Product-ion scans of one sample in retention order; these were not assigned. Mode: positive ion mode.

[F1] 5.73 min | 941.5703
x:554.303; y:2
x:553.301; y:10
x:552.302; y:34
x:551.299; y:100
x:472.345; y:1
x:471.344; y:4
x:454.336; y:4
x:453.333; y:13
x:391.281; y:2
x:374.275; y:1
x:373.271; y:4
x:371.256; y:2
x:355.260; y:2
x:309.255; y:1

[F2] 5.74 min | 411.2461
x:411.247; y:100
x:355.258; y:1
x:309.252; y:1
x:197.134; y:1
x:159.114; y:1
x:153.089; y:1
x:147.119; y:1
x:123.115; y:1
x:123.078; y:1
x:121.099; y:2
x:119.084; y:2
x:109.101; y:2
x:107.084; y:2
x:93.070; y:1

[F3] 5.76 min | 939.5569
x:554.302; y:2
x:553.301; y:9
x:552.302; y:33
x:551.299; y:100
x:472.346; y:2
x:471.344; y:5
x:454.336; y:4
x:453.332; y:13
x:391.281; y:3
x:374.273; y:1
x:373.271; y:5
x:371.256; y:3
x:355.260; y:3
x:309.256; y:2

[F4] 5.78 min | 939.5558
x:554.302; y:2
x:553.300; y:9
x:552.302; y:33
x:551.299; y:100
x:472.346; y:2
x:471.344; y:6
x:454.335; y:4
x:453.332; y:12
x:391.282; y:2
x:373.271; y:3
x:371.254; y:2
x:355.261; y:2
x:353.246; y:1

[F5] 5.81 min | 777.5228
x:551.297; y:17
x:389.265; y:14
x:373.269; y:15
x:372.258; y:26
x:371.255; y:100
x:355.259; y:12
x:354.248; y:11
x:353.244; y:40
x:336.238; y:7
x:335.234; y:15
x:326.250; y:6
x:325.250; y:27
x:197.077; y:7
x:123.040; y:6

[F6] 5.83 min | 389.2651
x:371.255; y:24
x:353.243; y:32
x:335.235; y:33
x:325.249; y:87
x:307.241; y:27
x:213.162; y:34
x:211.146; y:20
x:199.145; y:31
x:197.130; y:22
x:161.131; y:20
x:159.115; y:27
x:147.115; y:100
x:145.100; y:59
x:133.100; y:26

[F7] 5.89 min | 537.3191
x:537.320; y:100
x:457.364; y:9
x:439.354; y:16
x:303.229; y:6
x:249.182; y:7
x:191.177; y:12
x:189.162; y:15
x:187.147; y:6
x:135.115; y:10
x:123.080; y:7
x:121.101; y:7
x:109.100; y:11
x:97.064; y:7
x:95.085; y:6

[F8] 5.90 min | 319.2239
x:319.224; y:29
x:301.213; y:31
x:273.218; y:80
x:255.209; y:100
x:159.115; y:31
x:149.131; y:27
x:147.116; y:50
x:145.100; y:27
x:135.116; y:30
x:133.100; y:34
x:121.100; y:52
x:109.100; y:58
x:107.084; y:32
x:95.084; y:24

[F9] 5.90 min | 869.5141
x:554.302; y:2
x:553.301; y:10
x:552.301; y:33
x:551.298; y:100
x:471.342; y:3
x:453.334; y:2
x:263.161; y:1
x:236.171; y:2
x:235.167; y:11
x:217.157; y:1
x:191.177; y:2
x:189.162; y:2

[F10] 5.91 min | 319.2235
x:301.211; y:40
x:273.218; y:82
x:255.208; y:100
x:173.130; y:30
x:159.115; y:41
x:149.131; y:31
x:147.115; y:62
x:135.116; y:31
x:133.100; y:34
x:121.100; y:88
x:119.084; y:31
x:109.100; y:76
x:107.084; y:36
x:95.084; y:41

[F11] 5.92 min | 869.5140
x:553.303; y:9
x:552.303; y:35
x:551.299; y:100
x:477.230; y:4
x:475.244; y:3
x:475.213; y:2
x:474.359; y:4
x:473.358; y:5
x:453.331; y:4
x:357.277; y:5
x:236.170; y:3
x:235.167; y:14
x:191.104; y:3
x:189.161; y:3

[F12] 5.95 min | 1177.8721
x:787.590; y:2
x:786.587; y:7
x:785.583; y:13
x:768.576; y:1
x:767.572; y:3
x:393.296; y:2
x:376.289; y:5
x:375.285; y:17
x:373.270; y:1
x:359.282; y:3
x:358.278; y:26
x:357.275; y:100
x:340.268; y:2
x:339.265; y:6

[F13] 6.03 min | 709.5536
x:397.182; y:6
x:393.185; y:4
x:358.279; y:11
x:357.275; y:23
x:355.256; y:8
x:337.101; y:12
x:299.253; y:6
x:281.245; y:16
x:263.235; y:11
x:237.107; y:5
x:209.075; y:5
x:150.061; y:9
x:149.058; y:100
x:123.079; y:5

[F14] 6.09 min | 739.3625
x:453.232; y:9
x:441.223; y:11
x:440.224; y:30
x:439.217; y:100
x:425.214; y:9
x:423.226; y:9
x:423.196; y:10
x:379.199; y:10
x:337.099; y:13
x:295.147; y:8
x:197.077; y:11
x:181.082; y:11
x:123.078; y:12
x:123.040; y:12

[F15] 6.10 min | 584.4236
x:464.214; y:9
x:338.107; y:7
x:337.101; y:30
x:295.151; y:8
x:271.115; y:8
x:267.119; y:16
x:209.075; y:11
x:195.096; y:6
x:181.081; y:10
x:145.067; y:9
x:144.064; y:100
x:126.054; y:20
x:123.039; y:11
x:97.063; y:7

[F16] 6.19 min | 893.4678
x:768.395; y:9
x:605.324; y:9
x:604.315; y:43
x:603.311; y:100
x:592.311; y:9
x:591.312; y:25
x:478.229; y:11
x:466.232; y:16
x:303.169; y:17
x:301.150; y:14
x:299.136; y:27
x:180.099; y:11
x:137.055; y:6
x:123.041; y:6

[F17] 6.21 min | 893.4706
x:893.475; y:9
x:891.434; y:7
x:768.396; y:8
x:604.315; y:43
x:603.309; y:100
x:592.313; y:9
x:591.314; y:23
x:478.233; y:7
x:466.229; y:12
x:304.169; y:7
x:303.169; y:25
x:301.153; y:16
x:299.137; y:22
x:180.101; y:19

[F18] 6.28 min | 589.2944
x:589.295; y:14
x:466.224; y:29
x:465.217; y:40
x:464.214; y:39
x:343.162; y:64
x:329.154; y:15
x:303.168; y:16
x:302.155; y:16
x:301.151; y:100
x:299.137; y:14
x:253.138; y:16
x:197.077; y:25
x:180.099; y:18
x:123.041; y:15

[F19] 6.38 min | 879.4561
x:755.373; y:25
x:754.377; y:35
x:590.297; y:34
x:589.298; y:83
x:587.280; y:39
x:465.219; y:30
x:464.214; y:78
x:304.169; y:26
x:303.167; y:100
x:301.151; y:87
x:299.135; y:97
x:287.137; y:54
x:180.100; y:31
x:123.040; y:25

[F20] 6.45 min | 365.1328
x:365.130; y:100
x:363.172; y:8
x:237.108; y:8
x:193.084; y:9
x:179.067; y:6
x:159.117; y:8
x:133.099; y:7
x:123.079; y:25
x:123.039; y:6
x:121.101; y:6
x:119.085; y:7
x:111.080; y:9
x:107.086; y:13
x:97.065; y:7

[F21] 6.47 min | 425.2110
x:409.375; y:38
x:350.334; y:19
x:237.110; y:25
x:223.089; y:17
x:209.077; y:15
x:195.098; y:15
x:149.131; y:14
x:145.132; y:100
x:137.057; y:14
x:128.106; y:38
x:123.115; y:16
x:123.079; y:38
x:123.041; y:34
x:111.079; y:15

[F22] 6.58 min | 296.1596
x:288.143; y:75
x:252.124; y:67
x:251.118; y:67
x:229.130; y:61
x:204.108; y:71
x:195.103; y:100
x:174.099; y:100
x:167.091; y:69
x:166.085; y:82
x:158.077; y:61
x:138.089; y:91
x:134.095; y:60
x:126.090; y:96
x:120.079; y:63

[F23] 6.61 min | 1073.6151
x:613.293; y:2
x:593.318; y:3
x:592.314; y:14
x:591.312; y:37
x:467.235; y:3
x:466.228; y:9
x:304.169; y:13
x:303.167; y:53
x:302.155; y:18
x:301.152; y:100
x:180.100; y:7

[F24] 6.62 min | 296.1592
x:288.144; y:57
x:273.122; y:49
x:252.123; y:86
x:251.117; y:58
x:237.107; y:50
x:229.132; y:55
x:204.109; y:52
x:195.105; y:54
x:174.099; y:84
x:167.092; y:100
x:166.085; y:89
x:158.079; y:46
x:138.088; y:49
x:126.089; y:56

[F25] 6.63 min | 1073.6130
x:647.262; y:1
x:614.299; y:2
x:613.294; y:3
x:593.314; y:3
x:592.313; y:14
x:591.311; y:37
x:467.232; y:2
x:466.231; y:7
x:313.148; y:1
x:304.171; y:11
x:303.167; y:51
x:302.155; y:19
x:301.152; y:100
x:180.100; y:4

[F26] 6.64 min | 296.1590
x:288.144; y:87
x:273.123; y:64
x:252.122; y:96
x:251.116; y:92
x:229.131; y:96
x:204.110; y:72
x:195.104; y:98
x:174.099; y:99
x:172.092; y:64
x:167.093; y:100
x:166.084; y:98
x:138.089; y:75
x:126.089; y:96
x:120.080; y:90

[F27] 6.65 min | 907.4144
x:907.414; y:43
x:891.410; y:21
x:890.407; y:62
x:889.403; y:100
x:872.398; y:17
x:871.392; y:21
x:752.322; y:35
x:716.315; y:17
x:715.315; y:40
x:615.299; y:19
x:602.262; y:31
x:601.260; y:79
x:464.176; y:16
x:271.143; y:16

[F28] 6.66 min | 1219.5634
x:1219.559; y:79
x:649.276; y:10
x:648.271; y:36
x:647.267; y:100
x:635.277; y:6
x:631.265; y:5
x:630.261; y:16
x:629.260; y:46
x:613.291; y:13
x:592.312; y:5
x:591.312; y:11
x:347.130; y:4
x:303.167; y:18
x:301.152; y:21

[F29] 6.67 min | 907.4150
x:907.417; y:43
x:890.408; y:58
x:889.405; y:100
x:871.393; y:22
x:753.329; y:16
x:752.320; y:36
x:716.319; y:20
x:715.314; y:42
x:619.268; y:17
x:615.300; y:19
x:602.264; y:29
x:601.259; y:85
x:464.177; y:25
x:271.142; y:28

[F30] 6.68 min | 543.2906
x:419.214; y:9
x:418.208; y:27
x:403.183; y:5
x:303.168; y:13
x:254.135; y:19
x:253.131; y:100
x:251.119; y:5
x:239.115; y:12
x:238.107; y:5
x:237.106; y:4
x:225.099; y:11
x:209.075; y:7
x:180.100; y:43
x:124.074; y:5

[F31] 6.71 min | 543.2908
x:471.340; y:4
x:419.213; y:10
x:418.208; y:27
x:403.184; y:5
x:303.167; y:10
x:254.134; y:15
x:253.131; y:100
x:251.118; y:4
x:241.132; y:3
x:239.115; y:12
x:238.109; y:4
x:225.101; y:9
x:181.105; y:5
x:180.100; y:43

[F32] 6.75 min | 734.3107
x:716.300; y:11
x:599.234; y:9
x:598.232; y:36
x:597.228; y:100
x:580.222; y:22
x:579.219; y:44
x:571.249; y:8
x:553.237; y:8
x:538.210; y:9
x:537.208; y:22
x:471.342; y:13
x:271.139; y:11
x:269.124; y:7
x:133.084; y:7

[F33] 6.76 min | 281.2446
x:221.112; y:6
x:150.025; y:12
x:149.022; y:100
x:147.115; y:11
x:137.093; y:9
x:133.100; y:8
x:123.079; y:12
x:121.099; y:7
x:121.028; y:8
x:119.084; y:7
x:109.100; y:12
x:107.086; y:7
x:97.064; y:9
x:93.068; y:6

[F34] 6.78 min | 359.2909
x:359.291; y:33
x:195.136; y:21
x:163.146; y:40
x:161.131; y:21
x:149.131; y:76
x:147.115; y:26
x:135.115; y:100
x:133.099; y:24
x:121.100; y:58
x:109.100; y:43
x:107.084; y:43
x:95.084; y:44
x:93.069; y:27
x:81.069; y:26

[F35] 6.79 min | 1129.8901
x:361.298; y:3
x:360.295; y:26
x:359.291; y:100
x:342.285; y:4
x:341.281; y:14
x:323.270; y:5
x:249.182; y:3
x:245.224; y:3
x:223.166; y:3
x:209.152; y:3
x:195.136; y:3
x:177.162; y:3
x:169.121; y:3
x:149.131; y:3

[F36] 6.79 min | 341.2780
x:323.269; y:100
x:241.190; y:41
x:213.160; y:72
x:209.077; y:78
x:183.060; y:39
x:163.073; y:36
x:159.114; y:50
x:147.115; y:40
x:145.100; y:41
x:133.099; y:40
x:121.099; y:53
x:107.083; y:53
x:105.033; y:57
x:95.084; y:40

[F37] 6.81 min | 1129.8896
x:361.300; y:5
x:360.294; y:28
x:359.291; y:100
x:342.286; y:5
x:341.282; y:16
x:323.271; y:8
x:303.165; y:3
x:223.168; y:3
x:217.199; y:3
x:209.151; y:3
x:195.136; y:3
x:191.179; y:3
x:163.146; y:6
x:149.131; y:3

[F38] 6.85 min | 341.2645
x:341.263; y:100
x:323.268; y:3
x:209.076; y:12
x:179.105; y:4
x:147.116; y:4
x:139.074; y:4
x:137.094; y:5
x:123.078; y:10
x:123.041; y:5
x:121.100; y:5
x:109.100; y:4
x:107.085; y:3
x:105.031; y:4
x:95.084; y:3

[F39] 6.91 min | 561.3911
x:561.392; y:100
x:311.144; y:1
x:267.117; y:1
x:255.117; y:1
x:223.092; y:1
x:211.093; y:1
x:209.076; y:2
x:197.076; y:2
x:181.083; y:2
x:137.096; y:1
x:137.055; y:2
x:123.079; y:3
x:123.039; y:2
x:97.064; y:1

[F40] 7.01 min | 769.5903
x:767.486; y:5
x:472.344; y:3
x:471.339; y:13
x:470.330; y:33
x:469.327; y:100
x:423.321; y:1
x:235.167; y:1
x:209.076; y:1
x:133.085; y:1

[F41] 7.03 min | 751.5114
x:751.511; y:100
x:457.362; y:1
x:329.156; y:1
x:209.075; y:1
x:197.076; y:1
x:137.057; y:1
x:123.079; y:1
x:123.040; y:1

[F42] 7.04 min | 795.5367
x:795.536; y:100
x:324.258; y:1
x:323.255; y:1
x:255.117; y:1
x:251.121; y:1
x:237.108; y:1
x:209.074; y:1
x:197.077; y:1
x:193.080; y:1
x:181.083; y:1
x:123.079; y:1
x:123.041; y:1

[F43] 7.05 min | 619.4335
x:619.434; y:100
x:558.008; y:1
x:540.000; y:4
x:477.987; y:1
x:475.989; y:1
x:455.983; y:1
x:415.969; y:1
x:413.972; y:1
x:393.966; y:1
x:331.950; y:1
x:323.253; y:2
x:195.099; y:1
x:97.063; y:1

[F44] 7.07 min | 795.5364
x:795.536; y:100
x:355.261; y:1
x:309.163; y:1
x:251.122; y:1
x:211.093; y:1
x:209.077; y:1
x:197.075; y:1
x:137.056; y:1
x:123.080; y:1
x:123.040; y:1
x:113.057; y:1

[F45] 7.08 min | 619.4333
x:619.434; y:100
x:558.012; y:1
x:540.001; y:3
x:477.983; y:2
x:475.991; y:1
x:455.986; y:1
x:393.966; y:1

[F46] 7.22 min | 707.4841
x:707.486; y:100
x:403.189; y:2
x:357.277; y:2
x:355.275; y:2
x:329.153; y:2
x:323.145; y:2
x:253.099; y:2
x:237.107; y:2
x:197.077; y:3
x:181.084; y:2
x:177.088; y:2
x:137.056; y:2
x:123.080; y:2
x:123.041; y:4

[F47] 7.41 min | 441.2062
x:267.116; y:29
x:237.107; y:44
x:223.090; y:51
x:209.078; y:53
x:195.094; y:29
x:181.080; y:47
x:179.105; y:35
x:179.066; y:29
x:161.131; y:29
x:137.095; y:37
x:137.056; y:57
x:123.117; y:29
x:123.078; y:27
x:123.040; y:100

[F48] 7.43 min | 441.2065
x:255.116; y:39
x:251.121; y:36
x:237.109; y:63
x:235.129; y:37
x:209.078; y:70
x:193.081; y:39
x:183.061; y:36
x:181.082; y:48
x:179.066; y:37
x:165.090; y:36
x:139.073; y:47
x:137.058; y:36
x:123.079; y:74
x:123.040; y:100

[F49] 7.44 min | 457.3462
x:457.345; y:100
x:455.347; y:11
x:455.220; y:4
x:237.111; y:5
x:209.077; y:7
x:197.077; y:4
x:195.099; y:7
x:181.083; y:8
x:139.073; y:4
x:137.056; y:5
x:123.078; y:6
x:123.041; y:8
x:121.060; y:4
x:97.063; y:4

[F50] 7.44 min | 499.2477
x:497.268; y:42
x:311.143; y:37
x:255.116; y:43
x:237.108; y:72
x:235.130; y:38
x:209.075; y:38
x:195.097; y:42
x:193.081; y:34
x:183.060; y:34
x:181.083; y:84
x:179.066; y:31
x:123.078; y:41
x:123.041; y:100
x:113.059; y:34

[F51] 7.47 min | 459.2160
x:457.346; y:100
x:255.117; y:6
x:197.076; y:4
x:181.082; y:5
x:139.074; y:4
x:137.092; y:3
x:137.057; y:8
x:123.079; y:8
x:123.041; y:10
x:121.100; y:4
x:121.061; y:3
x:109.101; y:4
x:109.063; y:4
x:97.063; y:6

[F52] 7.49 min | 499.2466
x:497.264; y:41
x:255.116; y:32
x:237.107; y:64
x:223.094; y:30
x:209.075; y:39
x:195.097; y:33
x:181.082; y:53
x:179.067; y:30
x:177.086; y:30
x:137.095; y:28
x:137.055; y:27
x:123.078; y:57
x:123.040; y:100
x:97.064; y:33

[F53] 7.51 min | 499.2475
x:295.150; y:39
x:237.108; y:51
x:223.092; y:52
x:209.076; y:60
x:197.077; y:46
x:195.096; y:44
x:193.081; y:32
x:181.081; y:53
x:179.106; y:35
x:163.070; y:37
x:139.072; y:37
x:137.056; y:33
x:123.080; y:34
x:123.040; y:100

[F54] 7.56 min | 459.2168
x:457.346; y:100
x:267.120; y:8
x:255.118; y:10
x:237.108; y:9
x:223.061; y:10
x:209.077; y:7
x:197.075; y:12
x:193.085; y:9
x:181.082; y:7
x:137.095; y:9
x:137.057; y:10
x:123.078; y:21
x:123.041; y:18
x:97.065; y:12

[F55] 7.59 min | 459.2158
x:457.347; y:100
x:269.132; y:15
x:255.118; y:26
x:209.076; y:12
x:197.077; y:17
x:183.060; y:15
x:181.083; y:18
x:179.067; y:10
x:139.072; y:11
x:137.055; y:18
x:123.079; y:32
x:123.040; y:37
x:109.100; y:10
x:97.064; y:13

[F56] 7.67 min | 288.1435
x:191.071; y:14
x:189.057; y:62
x:187.040; y:73
x:177.039; y:17
x:175.041; y:97
x:174.062; y:18
x:173.062; y:100
x:173.025; y:32
x:171.047; y:26
x:151.024; y:16
x:149.045; y:15
x:147.065; y:30
x:131.032; y:27
x:113.022; y:16

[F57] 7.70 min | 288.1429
x:189.056; y:62
x:188.042; y:18
x:187.041; y:70
x:175.041; y:100
x:174.062; y:21
x:173.061; y:99
x:173.025; y:38
x:171.046; y:37
x:151.023; y:24
x:149.044; y:23
x:147.065; y:25
x:133.013; y:17
x:131.032; y:27
x:113.023; y:24

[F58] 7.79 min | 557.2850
x:557.283; y:49
x:329.157; y:33
x:311.144; y:27
x:295.150; y:45
x:255.118; y:28
x:253.105; y:28
x:237.109; y:36
x:197.075; y:48
x:195.098; y:41
x:181.083; y:71
x:137.055; y:27
x:123.080; y:54
x:123.040; y:100
x:97.064; y:26

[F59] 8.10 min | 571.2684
x:329.155; y:39
x:311.144; y:30
x:295.150; y:51
x:255.118; y:42
x:237.108; y:48
x:223.093; y:34
x:209.077; y:35
x:197.076; y:36
x:195.099; y:49
x:181.082; y:69
x:177.087; y:31
x:137.056; y:42
x:123.079; y:63
x:123.040; y:100

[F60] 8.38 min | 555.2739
x:311.145; y:47
x:295.149; y:45
x:267.120; y:46
x:253.138; y:37
x:237.109; y:66
x:223.091; y:48
x:209.076; y:51
x:195.098; y:44
x:181.083; y:75
x:179.066; y:37
x:139.073; y:38
x:137.056; y:42
x:123.080; y:39
x:123.040; y:100

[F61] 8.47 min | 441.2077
x:439.231; y:26
x:295.152; y:25
x:255.119; y:24
x:253.104; y:23
x:251.126; y:32
x:237.107; y:46
x:235.129; y:42
x:209.077; y:42
x:181.085; y:31
x:179.066; y:24
x:137.057; y:39
x:123.078; y:24
x:123.040; y:100
x:109.099; y:25

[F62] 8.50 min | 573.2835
x:329.154; y:67
x:311.143; y:40
x:295.149; y:35
x:267.117; y:41
x:255.118; y:39
x:251.122; y:37
x:237.108; y:60
x:209.076; y:34
x:195.098; y:38
x:193.084; y:32
x:181.083; y:49
x:137.055; y:39
x:123.079; y:50
x:123.041; y:100

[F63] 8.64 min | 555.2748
x:309.167; y:37
x:295.148; y:33
x:255.119; y:37
x:251.124; y:32
x:237.109; y:67
x:209.077; y:33
x:197.079; y:35
x:195.098; y:48
x:193.081; y:42
x:181.081; y:57
x:179.067; y:32
x:137.056; y:38
x:123.080; y:35
x:123.040; y:100

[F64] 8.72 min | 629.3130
x:341.157; y:30
x:329.155; y:68
x:325.161; y:34
x:311.144; y:32
x:255.119; y:52
x:237.106; y:36
x:209.077; y:39
x:197.077; y:42
x:195.098; y:42
x:181.083; y:42
x:179.067; y:29
x:137.055; y:46
x:123.081; y:40
x:123.040; y:100

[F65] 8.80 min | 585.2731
x:341.156; y:7
x:329.155; y:7
x:323.144; y:4
x:311.144; y:6
x:301.153; y:32
x:300.140; y:16
x:299.138; y:100
x:295.151; y:4
x:237.107; y:6
x:209.078; y:7
x:197.076; y:6
x:193.083; y:5
x:181.084; y:6
x:123.041; y:14

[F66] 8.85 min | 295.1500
x:295.152; y:28
x:293.170; y:22
x:293.133; y:23
x:237.108; y:86
x:235.129; y:17
x:179.066; y:100
x:137.094; y:27
x:123.080; y:39
x:123.039; y:23
x:121.099; y:19
x:109.100; y:18
x:107.085; y:19
x:97.064; y:21
x:95.086; y:19

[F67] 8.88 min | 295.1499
x:295.150; y:29
x:293.171; y:17
x:293.133; y:19
x:237.109; y:100
x:235.128; y:20
x:235.093; y:14
x:207.098; y:17
x:195.099; y:23
x:179.066; y:66
x:137.095; y:19
x:123.079; y:37
x:123.040; y:35
x:109.100; y:19
x:107.086; y:17

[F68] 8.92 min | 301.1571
x:274.162; y:21
x:273.158; y:100
x:257.160; y:16
x:242.141; y:39
x:241.132; y:34
x:227.116; y:21
x:214.145; y:51
x:199.119; y:21
x:147.078; y:18
x:123.080; y:38
x:121.100; y:19
x:109.067; y:18
x:97.063; y:43
x:95.085; y:26

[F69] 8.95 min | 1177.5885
x:590.302; y:2
x:589.300; y:7
x:588.291; y:13
x:303.158; y:3
x:302.157; y:16
x:301.153; y:100
x:288.147; y:3
x:123.040; y:1

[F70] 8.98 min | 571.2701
x:329.153; y:63
x:323.143; y:47
x:311.145; y:46
x:255.117; y:47
x:251.125; y:39
x:237.108; y:71
x:209.077; y:53
x:197.077; y:56
x:195.099; y:48
x:193.083; y:43
x:181.082; y:100
x:137.057; y:60
x:123.079; y:50
x:123.041; y:98

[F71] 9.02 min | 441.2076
x:439.228; y:51
x:295.148; y:35
x:255.119; y:40
x:251.123; y:34
x:237.109; y:62
x:223.091; y:41
x:209.078; y:47
x:197.078; y:55
x:195.098; y:46
x:181.080; y:41
x:137.057; y:54
x:123.080; y:65
x:123.041; y:100
x:109.100; y:35

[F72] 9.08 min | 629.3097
x:341.156; y:48
x:329.155; y:93
x:327.139; y:50
x:311.144; y:46
x:295.151; y:42
x:255.118; y:42
x:253.104; y:45
x:237.108; y:67
x:209.080; y:55
x:197.078; y:56
x:195.098; y:51
x:181.083; y:77
x:137.056; y:61
x:123.040; y:100

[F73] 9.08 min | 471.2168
x:469.214; y:33
x:283.110; y:40
x:267.117; y:54
x:237.109; y:42
x:223.092; y:46
x:209.077; y:95
x:197.077; y:41
x:181.085; y:61
x:179.103; y:48
x:163.073; y:34
x:123.080; y:77
x:123.040; y:100
x:109.100; y:33
x:97.064; y:37

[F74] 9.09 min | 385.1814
x:255.119; y:100
x:237.109; y:51
x:197.077; y:36
x:195.096; y:29
x:183.060; y:50
x:181.084; y:36
x:179.104; y:31
x:139.074; y:30
x:123.080; y:37
x:123.040; y:92
x:121.062; y:31
x:99.044; y:27
x:97.064; y:32
x:95.085; y:27

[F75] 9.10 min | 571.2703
x:329.156; y:76
x:325.160; y:38
x:311.145; y:40
x:295.150; y:41
x:267.120; y:37
x:255.117; y:41
x:237.109; y:49
x:209.078; y:37
x:197.078; y:45
x:195.099; y:40
x:193.084; y:41
x:181.082; y:71
x:137.058; y:49
x:123.041; y:100

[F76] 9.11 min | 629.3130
x:329.154; y:100
x:327.139; y:46
x:325.161; y:41
x:323.147; y:49
x:255.119; y:63
x:237.109; y:76
x:209.077; y:61
x:197.077; y:49
x:195.099; y:61
x:193.083; y:51
x:181.081; y:74
x:137.056; y:53
x:123.079; y:41
x:123.041; y:76

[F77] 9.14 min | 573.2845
x:571.462; y:46
x:329.156; y:78
x:311.145; y:45
x:255.119; y:57
x:237.109; y:41
x:211.091; y:31
x:209.078; y:34
x:197.077; y:65
x:195.099; y:36
x:193.082; y:39
x:181.083; y:64
x:137.057; y:55
x:123.079; y:46
x:123.040; y:100

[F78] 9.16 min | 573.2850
x:573.285; y:33
x:571.465; y:69
x:329.155; y:62
x:311.144; y:36
x:267.116; y:28
x:255.118; y:43
x:235.129; y:29
x:209.077; y:28
x:197.076; y:68
x:195.098; y:42
x:181.082; y:63
x:137.057; y:51
x:123.079; y:33
x:123.042; y:100

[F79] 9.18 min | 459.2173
x:269.135; y:29
x:255.121; y:47
x:237.108; y:24
x:197.076; y:45
x:195.099; y:33
x:193.083; y:29
x:183.062; y:33
x:181.083; y:45
x:179.066; y:25
x:139.074; y:33
x:137.056; y:41
x:123.080; y:49
x:123.040; y:100
x:97.064; y:56

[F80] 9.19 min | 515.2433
x:513.259; y:40
x:283.262; y:31
x:267.120; y:41
x:256.262; y:35
x:255.120; y:53
x:251.125; y:31
x:237.109; y:70
x:209.076; y:37
x:197.078; y:51
x:195.096; y:57
x:181.082; y:54
x:137.057; y:34
x:123.079; y:46
x:123.041; y:100

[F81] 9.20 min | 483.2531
x:483.256; y:37
x:481.264; y:36
x:295.149; y:46
x:251.125; y:31
x:237.107; y:65
x:223.093; y:56
x:209.077; y:51
x:195.099; y:38
x:193.082; y:47
x:181.083; y:65
x:139.074; y:31
x:123.080; y:64
x:123.040; y:100
x:109.100; y:32

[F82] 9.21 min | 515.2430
x:513.263; y:33
x:267.118; y:36
x:256.262; y:37
x:255.120; y:47
x:251.124; y:35
x:237.109; y:43
x:209.077; y:40
x:197.078; y:53
x:195.098; y:30
x:193.082; y:36
x:181.083; y:66
x:139.074; y:36
x:137.058; y:42
x:123.040; y:100

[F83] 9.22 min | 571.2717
x:329.153; y:59
x:267.119; y:58
x:255.119; y:56
x:251.123; y:45
x:237.109; y:76
x:209.077; y:52
x:197.078; y:78
x:195.098; y:45
x:183.062; y:41
x:181.081; y:67
x:137.056; y:65
x:123.080; y:43
x:123.041; y:100
x:97.065; y:44

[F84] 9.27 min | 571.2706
x:329.156; y:53
x:313.161; y:33
x:311.145; y:34
x:295.152; y:34
x:237.108; y:54
x:209.078; y:76
x:197.077; y:57
x:195.098; y:66
x:193.083; y:40
x:181.082; y:63
x:137.055; y:43
x:123.079; y:52
x:123.041; y:100
x:97.065; y:33

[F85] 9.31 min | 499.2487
x:255.119; y:37
x:251.124; y:32
x:237.106; y:59
x:235.129; y:29
x:223.093; y:29
x:209.077; y:39
x:195.100; y:38
x:193.084; y:30
x:181.082; y:53
x:179.067; y:37
x:177.087; y:28
x:137.057; y:39
x:123.079; y:53
x:123.041; y:100

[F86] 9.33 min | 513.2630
x:283.261; y:29
x:267.119; y:35
x:256.261; y:43
x:251.125; y:36
x:237.109; y:42
x:223.092; y:27
x:209.077; y:48
x:197.077; y:31
x:193.082; y:41
x:181.082; y:50
x:179.067; y:34
x:137.056; y:47
x:123.079; y:33
x:123.041; y:100

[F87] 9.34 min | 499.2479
x:295.151; y:43
x:255.117; y:35
x:251.123; y:44
x:237.108; y:49
x:209.077; y:40
x:197.076; y:31
x:195.099; y:40
x:193.083; y:37
x:183.062; y:32
x:181.083; y:78
x:179.068; y:38
x:137.057; y:43
x:123.079; y:35
x:123.042; y:100

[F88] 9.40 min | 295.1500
x:295.153; y:34
x:293.172; y:23
x:293.129; y:30
x:237.109; y:100
x:235.092; y:14
x:195.098; y:24
x:179.106; y:14
x:179.067; y:81
x:137.097; y:14
x:123.079; y:47
x:123.041; y:19
x:121.100; y:14
x:109.100; y:15
x:107.084; y:14

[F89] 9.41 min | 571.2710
x:329.154; y:59
x:325.161; y:42
x:311.147; y:42
x:295.151; y:40
x:253.104; y:33
x:237.108; y:51
x:209.077; y:60
x:197.079; y:47
x:195.098; y:37
x:183.062; y:37
x:181.082; y:58
x:137.056; y:37
x:123.080; y:48
x:123.040; y:100

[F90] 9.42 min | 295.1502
x:295.150; y:34
x:293.173; y:16
x:293.133; y:22
x:237.108; y:98
x:235.127; y:15
x:195.098; y:31
x:181.083; y:18
x:180.072; y:15
x:179.067; y:100
x:137.095; y:20
x:123.080; y:53
x:123.041; y:25
x:109.102; y:18
x:107.084; y:16

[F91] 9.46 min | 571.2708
x:329.156; y:82
x:311.147; y:66
x:295.152; y:75
x:267.119; y:49
x:237.110; y:63
x:209.078; y:81
x:197.078; y:65
x:195.098; y:55
x:181.085; y:75
x:179.066; y:44
x:139.073; y:45
x:137.056; y:53
x:123.080; y:44
x:123.041; y:100

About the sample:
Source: Homo sapiens
Acquired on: maXis
Run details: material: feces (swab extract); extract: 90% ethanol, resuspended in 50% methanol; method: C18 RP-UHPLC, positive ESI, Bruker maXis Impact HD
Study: feeding study
